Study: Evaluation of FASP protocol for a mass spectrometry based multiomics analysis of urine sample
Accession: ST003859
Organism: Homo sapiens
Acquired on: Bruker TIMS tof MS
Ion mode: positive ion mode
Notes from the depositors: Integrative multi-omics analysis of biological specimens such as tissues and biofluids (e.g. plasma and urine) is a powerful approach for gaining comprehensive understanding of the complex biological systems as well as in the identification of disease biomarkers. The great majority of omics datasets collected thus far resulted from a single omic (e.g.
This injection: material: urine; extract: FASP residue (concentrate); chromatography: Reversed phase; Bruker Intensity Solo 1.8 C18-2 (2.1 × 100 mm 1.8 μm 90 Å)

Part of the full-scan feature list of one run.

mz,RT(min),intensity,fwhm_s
321.1290,6.19,3.9e3,7
565.1640,6.19,2.7e3,3
239.0901,6.19,2.7e3,7
313.1380,6.20,1.1e4,5
610.6975,6.20,6.4e3,5
313.6778,6.20,5.7e3,5
932.9346,6.20,4.4e3,6
403.1696,6.20,3.7e3,6
342.1908,6.20,3.6e3,5
189.0749,6.20,3.2e3,6
53.0384,6.20,3.1e3,8
160.0387,6.20,3.0e3,5
626.3489,6.20,2.7e3,4
236.0933,6.20,2.6e3,16
129.0541,6.20,2.4e3,6
55.0541,6.20,2.2e3,15
221.0801,6.20,2.2e3,7
206.0441,6.21,1.0e4,6
563.6468,6.21,7.0e3,5
69.0333,6.21,3.7e3,5
83.0490,6.21,3.5e3,9
340.1375,6.21,3.2e3,4
311.1596,6.21,3.1e3,4
77.0383,6.21,2.9e3,7
67.0541,6.21,2.9e3,7
81.0333,6.21,2.6e3,31
79.0541,6.21,2.2e3,11
320.1227,6.22,7.0e3,5
317.2061,6.22,3.7e3,5
844.9657,6.22,3.2e3,5
188.1059,6.23,4.1e3,4
396.1380,6.23,3.3e3,6
465.2724,6.24,5.3e3,4
50.0150,6.24,4.6e3,7
166.1220,6.24,3.9e3,4
257.1850,6.24,3.5e3,5
53.0019,6.24,3.3e3,7
285.1807,6.24,3.2e3,9
361.1115,6.24,2.8e3,6
479.1642,6.24,2.5e3,5
369.2272,6.24,2.2e3,5
304.2104,6.25,8.4e3,5
166.0856,6.25,7.1e3,12
563.7590,6.25,6.1e3,8
453.1595,6.25,4.8e3,5
108.0201,6.25,4.6e3,6
553.3375,6.25,2.9e3,5
180.0629,6.25,2.6e3,6
195.0757,6.25,2.4e3,8
123.0435,6.26,5.9e3,6
637.8361,6.26,4.5e3,4
319.1346,6.26,4.1e3,6
327.2015,6.26,4.1e3,4
134.0958,6.26,3.3e3,5
283.1658,6.26,3.1e3,3
301.1383,6.26,2.5e3,7
235.1068,6.27,1.1e4,6
241.1172,6.27,7.4e3,5
342.2004,6.27,7.0e3,5
209.1276,6.27,6.0e3,6
325.0881,6.27,3.5e3,8
328.1741,6.27,2.9e3,6
312.1788,6.27,2.8e3,6
393.0780,6.27,2.3e3,6
420.1747,6.28,5.3e3,6
297.1526,6.28,4.5e3,5
120.0800,6.28,3.5e3,8
746.8709,6.28,2.8e3,6
301.0845,6.28,2.4e3,5
175.0782,6.29,1.1e4,5
86.0962,6.29,8.0e3,10
70.0648,6.29,6.8e3,7
72.0806,6.29,6.0e3,11
357.1279,6.29,4.1e3,6
276.1326,6.29,4.1e3,5
158.0804,6.29,3.3e3,9
61.0099,6.29,3.2e3,6
97.0645,6.29,2.7e3,3
69.0698,6.30,6.9e3,5
308.6315,6.30,2.5e3,3
352.1467,6.30,2.3e3,6
330.1647,6.31,9.8e3,6
229.1540,6.31,9.1e3,5
360.2000,6.31,7.5e3,5
223.1410,6.31,5.9e3,6
934.0293,6.31,3.4e3,6
330.1171,6.31,2.6e3,6
244.0267,6.31,2.2e3,5
210.1118,6.32,1.1e4,5
263.1015,6.32,7.9e3,7
217.0963,6.32,4.5e3,6
265.1536,6.32,4.2e3,5
106.0495,6.32,3.5e3,6
312.1541,6.32,2.8e3,6
224.0910,6.32,2.6e3,7
195.0649,6.32,2.3e3,13
186.0575,6.32,2.3e3,5
245.0911,6.33,9.8e3,6
272.0554,6.33,5.9e3,7
655.3404,6.33,2.8e3,5
267.1226,6.33,2.6e3,6
422.1384,6.33,2.1e3,7
250.0732,6.34,9.8e3,6
287.1590,6.34,8.7e3,6
204.0679,6.34,6.5e3,6
232.0630,6.34,5.6e3,6
91.0539,6.34,4.1e3,8
277.1535,6.34,2.9e3,6
269.1484,6.34,2.8e3,7
352.1853,6.34,2.4e3,5
363.1633,6.34,2.3e3,6
309.1404,6.34,2.2e3,8
261.1232,6.35,6.9e3,7
274.1098,6.35,5.8e3,4
453.1852,6.35,3.7e3,6
70.0285,6.35,3.4e3,9
403.1579,6.35,2.2e3,5
370.1475,6.35,2.2e3,7
344.1803,6.36,5.5e3,8
150.0544,6.36,3.4e3,6
229.1175,6.36,3.1e3,6
211.1076,6.36,2.6e3,16
266.1740,6.36,2.1e3,4
228.1586,6.37,8.0e3,3
245.1851,6.37,6.8e3,9
269.0581,6.37,5.4e3,6
210.1480,6.37,4.8e3,4
130.0492,6.37,3.6e3,7
382.1123,6.37,2.6e3,8
227.1272,6.37,2.4e3,6
791.3774,6.37,2.2e3,5
200.1636,6.37,2.1e3,4
116.0700,6.38,4.8e3,22
218.1743,6.38,4.8e3,4
354.1534,6.38,3.8e3,5
659.5133,6.38,2.5e3,6
293.0585,6.38,2.2e3,6
314.1587,6.39,4.7e3,5
265.1191,6.39,4.7e3,7
333.0802,6.39,3.0e3,6
823.8885,6.39,2.8e3,8
283.1273,6.39,2.3e3,5
333.0507,6.39,2.2e3,6
310.1636,6.40,1.1e4,5
348.2368,6.40,7.8e3,5
328.1590,6.40,7.3e3,6
251.0476,6.40,7.0e3,5
135.0547,6.40,6.8e3,7
311.1324,6.40,6.7e3,6
162.0212,6.40,5.4e3,6
50.0150,6.40,4.9e3,8
409.1599,6.40,4.9e3,14
269.1122,6.40,3.5e3,5
318.0993,6.40,3.5e3,5
328.1010,6.40,3.5e3,6
206.0263,6.40,3.1e3,6
396.1269,6.40,3.0e3,6
326.1953,6.40,2.3e3,8
203.0419,6.41,4.0e3,6
330.2264,6.42,3.8e3,4
227.1377,6.42,3.5e3,5
309.0547,6.42,2.8e3,9
453.1595,6.42,2.5e3,6
452.1550,6.42,2.4e3,8
410.1562,6.42,2.3e3,9
279.0998,6.43,6.3e3,5
152.0699,6.43,4.5e3,7
51.0228,6.43,7.0e3,8
85.0281,6.43,4.7e3,5
153.0541,6.43,3.6e3,7
526.5364,6.43,3.4e3,5
251.1383,6.43,3.3e3,6
789.2997,6.43,3.2e3,4
520.5320,6.43,2.2e3,4
207.0643,6.44,9.3e3,5
332.1326,6.44,5.5e3,6
365.1557,6.44,2.8e3,5
133.0853,6.44,2.3e3,5
76.0391,6.44,2.2e3,7
146.0594,6.47,5.4e3,6
334.1388,6.47,4.9e3,4
405.1324,6.47,3.1e3,11
371.2639,6.47,2.8e3,5
362.2154,6.47,2.8e3,8
547.1336,6.47,2.7e3,7
358.1962,6.47,2.5e3,5
401.2014,6.48,6.8e3,7
118.0647,6.48,2.5e3,7
591.6977,6.48,1.1e4,5
592.2989,6.48,9.0e3,6
453.2717,6.48,6.0e3,4
313.0839,6.48,4.4e3,7
603.6932,6.48,3.4e3,5
290.1953,6.48,3.2e3,8
286.1387,6.48,3.2e3,7
408.1863,6.48,2.5e3,6
261.1226,6.49,8.9e3,6
453.0211,6.49,6.3e3,5
326.1709,6.49,5.7e3,9
287.1959,6.49,3.3e3,5
297.1408,6.49,2.5e3,6
194.0805,6.50,1.0e4,7
222.0864,6.50,5.5e3,6
229.0727,6.50,5.0e3,7
556.1920,6.50,5.0e3,5
592.4984,6.50,4.6e3,8
370.1122,6.50,3.4e3,7
533.7731,6.50,3.1e3,4
480.2321,6.50,2.8e3,4
147.0548,6.50,2.2e3,6
533.5233,6.50,2.1e3,5
257.1489,6.51,7.5e3,7
322.0911,6.51,6.1e3,7
423.1383,6.52,1.1e4,10
362.0837,6.52,8.1e3,7
164.0698,6.52,4.8e3,7
116.0489,6.52,4.4e3,11
260.0578,6.52,3.2e3,6
471.2911,6.52,3.0e3,5
239.1385,6.52,2.4e3,2
353.0855,6.52,2.3e3,11
63.0227,6.53,9.4e3,5
61.0071,6.53,6.6e3,5
81.0333,6.53,4.6e3,8
363.1618,6.53,4.4e3,5
62.0148,6.53,4.2e3,5
260.0912,6.53,4.2e3,7
208.0963,6.53,3.0e3,7
286.0703,6.53,2.5e3,6
511.2020,6.53,2.5e3,5
181.0853,6.53,2.4e3,5
304.2107,6.54,8.1e3,5
259.0990,6.54,7.0e3,4
304.0804,6.54,6.8e3,7
250.1100,6.54,3.7e3,6
245.1855,6.54,3.5e3,4
268.1894,6.54,2.5e3,3
281.1473,6.54,2.5e3,8
259.1670,6.54,2.3e3,8
172.0389,6.54,2.2e3,6
704.8361,6.54,2.2e3,5
390.1383,6.55,4.0e3,7
395.0937,6.55,3.4e3,6
205.0962,6.55,2.7e3,6
230.0796,6.55,2.1e3,8
391.1558,6.56,6.9e3,8
405.1853,6.56,3.4e3,5
163.0383,6.56,2.9e3,8
198.1309,6.56,2.8e3,5
229.1536,6.56,2.1e3,8
143.0697,6.57,1.1e4,8
319.1014,6.57,9.2e3,8
407.2194,6.57,8.4e3,5
371.1435,6.57,6.6e3,6
268.1645,6.57,2.9e3,4
323.1528,6.57,2.6e3,5
255.1330,6.58,4.1e3,7
286.2003,6.58,3.1e3,4
167.0696,6.58,2.6e3,14
580.8149,6.58,2.3e3,4
272.0919,6.59,5.1e3,6
310.1272,6.59,4.8e3,5
164.0371,6.59,4.8e3,7
344.2059,6.59,3.7e3,6
122.0265,6.59,3.1e3,14
519.1916,6.59,2.5e3,8
440.2086,6.60,5.6e3,5
217.0967,6.60,5.2e3,6
144.0800,6.60,4.9e3,5
72.0806,6.60,3.3e3,14
366.1167,6.60,3.0e3,6
285.1431,6.60,2.9e3,6
249.1219,6.60,2.7e3,7
359.1341,6.60,2.3e3,5
264.0864,6.60,2.2e3,4
362.1497,6.61,8.1e3,4
510.1634,6.61,2.7e3,5
500.3061,6.61,2.7e3,4
451.1265,6.61,2.2e3,6
485.2112,6.62,2.8e3,5
898.6753,6.62,2.2e3,5
467.1169,6.63,6.6e3,7
756.5543,6.63,3.0e3,6
291.0854,6.63,3.0e3,7
360.0677,6.63,2.9e3,6
756.3536,6.63,2.8e3,6
756.7557,6.63,2.2e3,5
162.0543,6.64,9.7e3,6
318.2262,6.64,8.9e3,4
340.1743,6.64,8.2e3,7
200.1064,6.64,4.9e3,4
356.1684,6.64,4.7e3,7
304.1650,6.65,3.7e3,3
301.0842,6.65,3.2e3,7
360.1754,6.65,2.5e3,6
945.1922,6.65,2.4e3,6
510.7924,6.66,6.4e3,5
346.1961,6.66,3.4e3,9
680.7207,6.67,8.5e3,5
511.0431,6.67,6.7e3,6
740.3396,6.67,4.9e3,4
394.2113,6.67,3.2e3,5
355.1583,6.68,5.3e3,6
280.1533,6.68,4.6e3,5
480.2534,6.68,4.2e3,5
546.2981,6.68,3.2e3,4
303.1405,6.68,2.2e3,7
372.1850,6.69,1.1e4,6
269.1595,6.69,4.1e3,4
138.0656,6.69,3.7e3,6
382.1124,6.69,2.4e3,7
225.1225,6.70,7.8e3,7
423.1381,6.70,6.6e3,7
297.1798,6.70,4.9e3,5
369.0804,6.70,4.8e3,7
507.2648,6.70,4.3e3,3
251.0846,6.70,2.6e3,4
441.1489,6.71,9.1e3,7
539.2808,6.71,4.0e3,5
293.1147,6.71,2.9e3,5
538.1590,6.71,2.8e3,6
442.2699,6.71,2.8e3,4
344.1149,6.71,2.3e3,5
234.0575,6.72,4.5e3,5
311.1387,6.72,3.1e3,6
223.0958,6.72,2.5e3,9
369.1165,6.72,2.1e3,9
327.0859,6.73,1.0e4,5
466.2283,6.73,4.8e3,4
839.4303,6.73,3.1e3,7
366.2008,6.73,2.4e3,5
177.0540,6.74,7.5e3,7
579.4852,6.74,3.2e3,3
225.0729,6.74,2.2e3,7
326.1950,6.75,8.5e3,5
402.1383,6.75,8.1e3,7
239.1384,6.75,5.0e3,5
346.2215,6.75,4.8e3,5
320.1195,6.75,4.2e3,11
439.2173,6.75,3.5e3,4
61.0395,6.75,3.4e3,9
427.1327,6.75,3.2e3,7
389.2160,6.75,3.2e3,5
193.0487,6.75,2.8e3,7
232.1169,6.75,2.7e3,7
81.0333,6.75,2.6e3,5
361.1116,6.75,2.3e3,6
442.1520,6.75,2.3e3,9
387.1735,6.75,2.2e3,5
383.0948,6.75,2.2e3,9
487.1694,6.76,4.8e3,6
342.1899,6.76,4.7e3,7
431.2197,6.76,3.7e3,4
223.1434,6.76,3.6e3,5
301.1749,6.76,3.6e3,5
227.1377,6.76,3.1e3,13
211.1435,6.76,2.2e3,6
259.1076,6.77,4.5e3,6
527.9718,6.77,3.3e3,5
185.1279,6.77,2.7e3,7
209.0801,6.78,1.2e4,7
385.1115,6.78,3.3e3,7
407.0936,6.78,5.9e3,7
595.8033,6.78,4.7e3,5
387.2000,6.78,4.6e3,6
269.1123,6.78,3.9e3,6
231.1119,6.78,3.8e3,6
277.1179,6.78,3.7e3,7
149.0595,6.78,3.3e3,8
294.0465,6.78,3.1e3,6
258.1692,6.79,5.4e3,4
185.0802,6.79,4.9e3,7
184.0598,6.79,4.7e3,7
306.0465,6.79,4.5e3,6
317.1484,6.79,4.4e3,3
175.1474,6.79,3.7e3,6
289.0368,6.79,2.8e3,7
392.1758,6.79,2.5e3,8
207.0257,6.79,2.1e3,6
278.1412,6.80,1.0e4,4
226.1067,6.80,9.7e3,6
146.0595,6.80,6.8e3,6
261.1147,6.80,5.0e3,4
402.2320,6.80,4.6e3,5
279.1694,6.80,4.5e3,4
109.0278,6.80,3.8e3,7
407.1878,6.80,2.8e3,5
385.2055,6.80,2.4e3,6
252.0858,6.81,3.6e3,8
193.1581,6.81,3.5e3,7
430.2239,6.81,3.0e3,6
206.0420,6.81,2.9e3,7
254.1004,6.81,2.6e3,9
211.1687,6.81,2.5e3,6
152.0700,6.82,3.1e3,6
315.1541,6.82,2.4e3,7
632.2259,6.82,2.3e3,4
935.9845,6.82,2.1e3,4
302.1487,6.83,5.1e3,16
328.1015,6.83,3.3e3,7
